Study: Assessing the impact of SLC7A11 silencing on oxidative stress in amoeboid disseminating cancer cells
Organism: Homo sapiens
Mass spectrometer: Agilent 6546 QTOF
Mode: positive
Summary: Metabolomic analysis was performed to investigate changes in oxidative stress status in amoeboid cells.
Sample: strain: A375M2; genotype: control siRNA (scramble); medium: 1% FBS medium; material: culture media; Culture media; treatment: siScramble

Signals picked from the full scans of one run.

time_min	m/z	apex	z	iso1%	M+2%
7.57	279.089	7.0e4	1	16	-
7.59	130.064	1.9e5	1	12	-
7.59	132.080	7.9e4	1	11	-
7.59	143.072	4.5e4	1	13	-
7.59	115.053	4.2e4	-	-	-
7.60	328.098	5.4e5	1	14	3
7.60	257.055	6.9e4	1	12	6
7.60	247.127	4.6e4	1	11	-
7.62	276.142	1.1e5	1	16	-
7.62	295.088	7.6e4	1	14	-
7.62	277.077	6.4e4	-	-	-
7.62	273.106	4.8e4	-	-	-
7.65	295.124	1.2e5	1	13	3
7.67	214.917	1.4e5	-	-	-
7.67	183.111	4.8e4	1	11	-
7.69	196.906	1.0e5	1	2	-
7.69	176.970	5.2e4	-	-	-
7.70	200.090	6.1e4	1	12	-
7.72	397.206	4.3e6	1	21	4
7.72	419.187	1.4e6	1	21	4
7.72	209.127	1.1e6	1	13	1
7.72	158.959	6.6e4	-	-	-
7.72	255.132	6.3e4	1	13	-
7.72	435.160	6.0e4	1	20	11
7.72	120.043	5.9e4	-	-	-
7.72	273.142	4.5e4	-	-	-
7.74	433.166	4.6e4	1	19	-
7.77	552.139	2.5e5	1	27	13
7.79	263.098	9.2e5	1	12	2
7.80	195.111	2.3e6	1	12	1
7.80	241.117	6.2e5	1	12	2
7.80	264.143	2.1e5	1	15	-
7.80	213.122	4.3e4	1	13	-
7.85	137.045	5.4e4	1	6	-
7.87	120.080	1.3e7	1	11	1
7.87	103.053	4.2e6	1	10	-
7.87	107.048	8.6e5	1	8	-
7.87	166.085	7.2e5	1	11	1
7.87	105.044	6.6e5	1	7	-
7.87	131.048	2.7e5	1	13	-
7.87	188.067	2.4e5	1	12	-
7.87	102.045	1.3e5	-	-	-
7.87	118.064	1.3e5	-	-	-
7.87	121.064	9.4e4	-	-	-
7.87	369.109	9.4e4	1	22	4
7.87	149.058	7.8e4	1	14	-
7.87	210.048	5.8e4	1	11	-
7.87	534.187	5.2e4	1	34	11
7.87	285.080	4.5e4	1	14	-
7.87	204.040	4.5e4	1	14	10
7.92	552.138	1.5e5	1	26	-
7.92	574.120	7.7e4	1	27	14
7.94	119.072	1.8e5	-	-	-
7.94	379.994	9.2e4	1	13	-
7.95	105.069	1.5e5	-	-	-
7.97	423.140	7.0e4	1	20	-
7.97	107.055	4.5e4	-	-	-
7.99	242.098	3.9e6	1	11	2
7.99	220.116	1.3e6	1	11	2
7.99	461.207	3.1e5	1	22	4
7.99	202.106	2.4e5	1	11	1
7.99	184.095	1.6e5	1	12	-
7.99	264.080	9.7e4	1	10	-
7.99	434.025	7.1e4	1	14	-
7.99	477.172	7.0e4	1	23	6
7.99	124.074	5.4e4	1	9	-
7.99	483.188	5.0e4	1	23	-
8.04	411.220	6.8e4	1	25	5
8.09	211.142	2.2e5	1	15	-
8.10	383.189	6.8e4	1	20	5
8.10	376.145	6.7e4	1	20	-
8.12	269.054	1.5e5	1	13	7
8.12	195.111	9.7e4	-	-	-
8.12	202.015	6.2e4	1	9	6
8.14	354.163	9.4e4	1	23	4
8.15	302.194	9.7e4	1	20	4
8.20	327.152	5.4e4	1	20	4
8.22	295.127	1.8e6	1	17	3
8.22	277.116	5.0e5	1	17	2
8.22	259.106	4.3e5	1	17	2
8.24	433.135	3.1e5	1	21	7
8.24	455.117	5.9e4	1	25	9
8.24	304.094	5.2e4	1	15	7
8.30	196.906	1.2e5	-	-	-
8.32	232.153	5.3e5	1	13	2
8.32	173.079	8.2e4	1	11	2
8.34	118.920	7.9e4	-	-	-
8.35	390.879	4.4e4	1	5	-
8.39	261.129	9.7e4	1	13	3
8.40	327.152	1.2e5	1	19	4
8.40	176.970	4.8e4	-	-	-
8.42	100.111	4.3e4	1	9	-
8.45	297.140	5.3e4	1	20	-
8.45	229.153	5.1e4	1	16	-
8.45	275.158	4.9e4	1	14	-
8.45	495.198	4.3e4	1	25	9
8.47	295.092	1.1e6	1	15	2
8.47	442.144	3.2e5	1	24	4
8.47	464.125	2.5e5	1	24	4
8.47	176.055	1.1e5	-	-	-
8.47	120.043	6.7e4	-	-	-
8.47	883.280	6.1e4	1	53	14
8.47	148.050	5.1e4	-	-	-
8.49	209.127	5.6e4	1	14	-
8.50	277.077	1.0e5	1	13	3
8.54	158.959	6.5e4	-	-	-
8.57	214.916	1.5e5	1	2	-
8.62	295.127	6.3e5	1	14	2
8.62	152.069	1.5e5	1	9	-
8.62	134.059	6.1e4	1	13	-
8.70	393.971	8.7e4	1	11	4
8.70	220.933	5.9e4	-	-	-
8.72	242.032	3.4e5	1	10	2
8.72	124.990	1.3e5	1	5	-
8.72	226.054	1.3e5	1	22	17
8.72	399.104	9.0e4	-	-	-
8.72	284.008	4.4e4	1	10	-
8.74	180.062	6.5e6	1	8	1
8.74	371.989	2.6e5	1	11	3
8.74	196.027	2.0e5	1	12	2
8.74	177.053	1.9e5	2	20	-
8.74	112.038	7.2e4	-	-	-
8.74	356.012	5.4e4	1	20	21
8.75	305.155	1.0e5	1	14	-
8.75	353.979	4.5e4	1	12	-
8.75	249.059	4.3e4	1	13	-
8.77	113.022	1.3e6	1	6	1
8.77	408.167	7.4e5	1	19	6
8.79	126.054	2.6e6	1	8	1
8.80	205.096	1.2e6	1	13	1
8.80	158.080	4.4e5	-	-	-
8.80	409.182	9.9e4	1	23	4
8.80	227.077	6.8e4	1	15	-
8.82	188.069	4.9e6	1	14	1
8.82	146.059	1.3e6	1	11	1
8.82	118.064	9.1e5	1	9	-
8.82	144.080	9.0e5	1	11	-
8.82	132.080	5.1e5	1	11	-
8.82	143.072	5.1e5	-	-	-
8.82	159.090	4.9e5	1	12	1
8.82	115.053	3.9e5	1	11	-
8.82	117.056	3.4e5	-	-	-
8.82	170.059	3.2e5	1	13	1
8.82	142.064	2.8e5	-	-	-
8.82	130.064	2.1e5	1	14	2
8.82	400.114	9.3e4	1	23	6
8.82	117.069	7.9e4	-	-	-
8.82	116.048	4.7e4	-	-	-
8.84	160.074	6.1e4	1	12	-
8.87	406.169	4.0e5	1	22	-
8.87	360.164	5.9e4	1	22	-
8.95	197.127	1.4e7	1	14	1
8.95	287.096	4.7e5	1	14	2
8.95	457.041	1.1e5	1	16	4
8.95	169.132	9.7e4	1	10	-
8.95	215.137	9.1e4	1	14	-
8.95	523.204	8.8e4	1	26	6
8.95	143.080	8.6e4	-	-	-
8.95	281.079	6.2e4	1	17	-
8.95	551.202	5.7e4	1	26	8
8.97	243.132	1.0e6	1	13	2
8.97	265.113	3.1e5	1	14	2
8.97	155.117	8.9e4	1	9	-
8.97	124.075	4.7e4	1	8	-
8.97	699.166	4.2e4	1	31	11
9.04	118.920	5.9e4	-	-	-
9.04	158.959	5.1e4	-	-	-
9.05	349.180	1.3e5	1	21	4
9.05	212.087	6.4e4	1	10	-
9.05	127.038	4.9e4	-	-	-
9.12	166.046	9.6e5	1	7	1
9.12	325.068	6.9e5	1	13	2
9.12	188.028	5.0e5	1	7	1
9.12	309.091	2.1e5	1	30	20
9.12	138.021	2.1e5	1	7	1
9.12	357.973	1.4e5	1	11	3
9.12	353.067	9.6e4	1	14	-
9.12	182.011	8.4e4	1	8	-
9.12	379.955	7.6e4	1	10	-
9.12	220.933	7.1e4	-	-	-
9.12	347.050	4.6e4	1	16	-
9.12	468.125	4.5e4	1	22	-
9.14	126.054	3.0e6	1	7	1
9.14	221.112	1.8e5	1	25	15
9.14	144.064	1.5e5	1	8	-
9.14	237.089	9.2e4	1	14	-
9.14	281.079	4.3e4	-	-	-
9.17	249.155	5.9e4	1	18	-
9.19	488.130	5.6e4	1	27	8
9.20	345.103	5.8e4	1	20	-
9.24	180.062	1.8e5	1	8	-
9.25	261.121	2.7e6	1	17	2
9.25	307.127	1.4e6	1	17	3
9.25	135.067	8.4e5	1	9	1
9.25	329.108	4.5e5	1	18	3
9.25	165.053	2.7e5	-	-	-
9.25	107.048	1.8e5	-	-	-
9.25	123.043	1.7e5	1	9	-
9.25	134.059	9.1e4	-	-	-
9.25	119.048	8.0e4	1	14	7
9.25	521.036	6.4e4	1	21	5
9.25	147.043	5.3e4	1	14	-
9.25	120.043	4.7e4	1	13	-
9.25	351.090	4.2e4	1	20	-
9.27	311.155	1.3e5	1	17	3
9.27	243.168	4.4e4	1	14	-
9.29	289.173	5.3e4	1	15	-
9.30	408.167	7.7e4	1	26	7
9.32	393.206	1.4e5	1	19	4
9.34	188.028	2.7e5	1	8	1
9.34	325.068	1.9e5	1	16	2
9.34	138.021	1.7e5	1	6	-
9.34	357.973	8.5e4	1	11	-
9.34	309.091	8.2e4	1	25	16
9.34	221.112	7.0e4	1	24	19
9.34	182.011	6.2e4	1	8	-
9.34	379.954	5.4e4	-	-	-
9.42	187.095	4.2e4	1	13	-
9.44	307.127	8.6e5	1	17	-
9.44	377.143	2.5e5	1	20	4
9.44	246.168	2.0e5	1	18	2
9.44	399.124	1.0e5	1	25	-
9.45	329.108	1.8e6	1	19	-
9.45	521.035	6.3e4	1	18	5
9.47	107.048	1.7e5	-	-	-
9.49	261.122	2.9e6	1	17	2
9.49	135.067	8.2e5	1	9	-
9.49	165.053	1.7e5	-	-	-
9.49	123.043	1.1e5	1	11	-
9.49	311.155	9.9e4	1	17	4
9.50	134.059	8.9e4	-	-	-
9.50	119.048	5.9e4	-	-	-
9.50	635.226	5.7e4	1	44	12
9.50	331.114	5.3e4	-	-	-
9.50	120.043	4.9e4	-	-	-
9.50	372.119	4.7e4	1	16	-
9.52	351.090	9.0e4	1	19	3
9.54	243.132	3.9e5	1	14	2
9.55	197.127	1.1e7	1	13	1
9.55	265.114	1.2e6	1	12	2
9.55	287.096	4.3e5	1	14	2
9.55	437.232	1.2e5	1	20	-
9.55	155.116	7.4e4	1	11	-
9.55	169.132	6.7e4	1	11	-
9.55	457.041	6.0e4	1	16	-
9.55	143.080	5.6e4	-	-	-
9.55	281.079	4.7e4	1	12	-
9.55	523.203	4.7e4	1	24	-
9.57	793.325	4.4e4	1	38	-
9.59	181.096	1.9e6	1	11	1
9.59	229.099	1.2e6	1	11	5
9.59	275.104	6.1e5	1	12	5
9.59	133.031	1.4e5	1	6	5
9.59	297.085	1.2e5	1	15	6
9.59	319.067	9.6e4	1	13	8
9.59	227.101	6.1e4	1	11	-
9.59	489.013	4.5e4	1	17	-
9.60	362.238	1.6e5	1	24	3
9.62	311.155	1.5e5	1	18	3
9.62	289.173	7.0e4	1	16	-
9.62	240.121	6.4e4	1	14	-
9.64	243.168	6.1e4	1	15	-
9.72	214.916	1.4e5	-	-	-
9.72	491.122	1.4e5	1	24	13
9.74	174.184	4.4e4	1	13	-
9.75	246.168	1.3e5	1	15	-
9.75	481.258	1.1e5	1	26	5
9.79	299.065	5.7e4	1	14	8
9.82	335.103	6.9e4	1	21	7
9.82	212.087	6.0e4	1	12	-
9.85	196.906	1.0e5	-	-	-
9.87	118.919	7.2e4	-	-	-
9.89	158.959	5.9e4	-	-	-
9.92	525.284	8.4e4	1	27	6
9.92	176.970	4.4e4	-	-	-
9.94	491.123	2.8e5	1	24	13
9.95	513.104	7.1e4	1	23	14
9.95	175.033	6.6e4	1	9	-
10.00	481.208	3.2e5	1	29	7
10.00	503.189	4.9e4	1	27	9
10.00	385.241	4.5e4	1	25	-
10.02	297.086	1.3e6	1	13	5
10.02	105.032	4.9e4	-	-	-
10.04	181.096	2.2e6	1	11	1
10.04	229.099	1.7e6	1	12	5
10.04	275.104	4.8e5	1	14	5
10.04	133.031	1.1e5	1	6	5
10.04	489.013	5.1e4	1	17	-
10.05	319.067	1.8e5	1	15	-
10.07	569.310	6.7e4	1	27	-
10.10	475.322	1.3e5	1	29	6
10.12	211.143	1.7e7	1	16	1
10.12	257.148	2.3e6	1	14	2
10.12	143.080	1.4e6	1	7	1
10.12	301.111	8.2e5	1	13	2
10.12	279.129	3.5e5	1	14	-
10.12	101.070	1.8e5	1	6	-
10.12	551.234	1.5e5	1	28	6
10.12	115.085	1.4e5	1	7	-
10.12	229.153	1.3e5	-	-	-
10.12	471.056	1.2e5	1	17	-
10.12	835.369	9.6e4	1	46	15
10.12	579.233	9.5e4	1	29	7
10.12	112.111	7.6e4	-	-	-
10.12	557.248	6.7e4	1	37	10
10.12	807.374	6.5e4	1	39	13
10.12	727.196	6.3e4	1	30	7
10.12	295.094	6.3e4	1	18	-
10.12	535.258	6.1e4	1	42	20
10.12	851.338	5.9e4	1	34	-
10.12	829.355	5.5e4	1	44	13
10.12	169.132	5.0e4	1	11	-
10.12	573.216	4.9e4	1	28	-
10.12	220.933	4.6e4	-	-	-
10.12	125.070	4.2e4	-	-	-
10.14	318.140	9.9e4	1	19	3
10.14	183.148	7.7e4	1	11	-
10.19	575.125	1.1e6	1	28	16
10.19	160.041	2.1e5	1	7	5
10.19	597.106	2.0e5	1	30	18
10.19	335.103	2.0e5	1	21	7
10.19	241.029	1.1e5	-	-	-
10.19	416.091	9.5e4	1	22	12
10.19	491.122	9.4e4	1	25	7
10.19	114.036	9.2e4	1	7	5
10.19	761.187	6.2e4	1	48	18
10.19	217.062	5.5e4	1	12	-
10.19	120.010	4.7e4	-	-	-
10.22	202.082	5.9e4	-	-	-
10.22	613.335	5.0e4	1	28	-
10.24	390.156	9.4e4	1	24	7
10.24	180.100	7.0e4	-	-	-
10.27	212.146	2.5e6	1	9	1
10.27	169.096	2.1e6	1	9	1
10.27	155.080	1.3e6	1	8	1
10.27	126.054	1.2e6	1	7	1
10.27	211.174	7.9e5	1	12	-
10.27	258.150	3.2e5	-	-	-
10.27	279.129	3.0e5	1	15	3
10.27	127.085	1.5e5	1	8	-
10.27	113.070	1.4e5	1	7	-
10.27	229.152	1.4e5	1	17	-
10.27	471.056	1.2e5	1	15	4
10.27	551.234	8.8e4	1	26	-
10.27	257.183	7.7e4	-	-	-
10.27	112.111	7.5e4	1	11	-
10.27	295.094	6.1e4	-	-	-
10.27	158.116	5.4e4	1	11	-
10.27	727.196	4.9e4	1	36	9
10.27	141.101	4.7e4	1	9	-
10.29	301.111	4.0e5	1	15	2
10.29	835.369	4.9e4	1	47	17
10.29	579.232	4.7e4	1	28	-
10.32	368.118	9.2e4	1	21	-
10.34	481.207	8.9e4	1	31	8
10.35	346.137	8.4e4	1	23	-
10.35	158.959	6.4e4	-	-	-
10.35	657.361	5.6e4	1	34	9
10.35	176.969	5.0e4	-	-	-
10.35	130.064	4.6e4	1	12	-
10.35	390.879	4.3e4	-	-	-
10.37	475.321	3.2e5	1	28	5
10.37	196.906	1.1e5	-	-	-
10.37	118.919	7.0e4	-	-	-
10.42	588.405	6.6e4	1	37	8
10.52	120.054	1.0e5	1	7	-
10.54	175.033	8.5e4	1	9	-
10.55	321.059	4.6e4	1	16	-
10.65	816.229	5.0e4	-	-	-
10.65	816.028	4.9e4	1	16	-
10.65	816.430	4.2e4	-	-	-
10.69	372.119	6.9e5	1	17	6
10.69	230.046	7.2e4	-	-	-
10.70	348.113	9.1e4	1	19	-
10.70	301.111	8.2e4	1	12	-
10.74	274.095	4.7e4	1	20	-
10.75	211.143	1.4e7	1	15	1
10.75	169.096	1.8e6	1	9	1
10.75	355.061	1.6e6	1	21	5
10.75	257.147	1.2e6	1	14	2
10.75	155.080	1.1e6	1	7	1
10.75	126.054	1.0e6	1	7	1
10.75	127.085	1.4e5	1	8	-
10.75	113.070	1.3e5	1	7	-
10.75	273.088	9.4e4	-	-	-
10.75	377.042	6.9e4	1	21	7
10.75	261.019	6.5e4	1	19	-
10.75	471.056	6.4e4	1	16	-
10.75	229.152	5.9e4	1	18	-
10.75	112.111	5.1e4	1	9	-
10.75	143.080	4.9e4	-	-	-
10.75	141.101	4.3e4	1	8	-
10.77	279.129	1.0e6	1	14	2
10.84	394.101	7.0e5	1	16	5
10.84	326.114	2.0e5	-	-	-
10.84	197.007	4.9e4	2	24	-
10.85	515.164	9.6e4	1	28	10
10.85	537.146	4.4e4	1	29	-
10.94	211.142	7.0e6	1	13	1
10.94	101.070	7.1e4	-	-	-
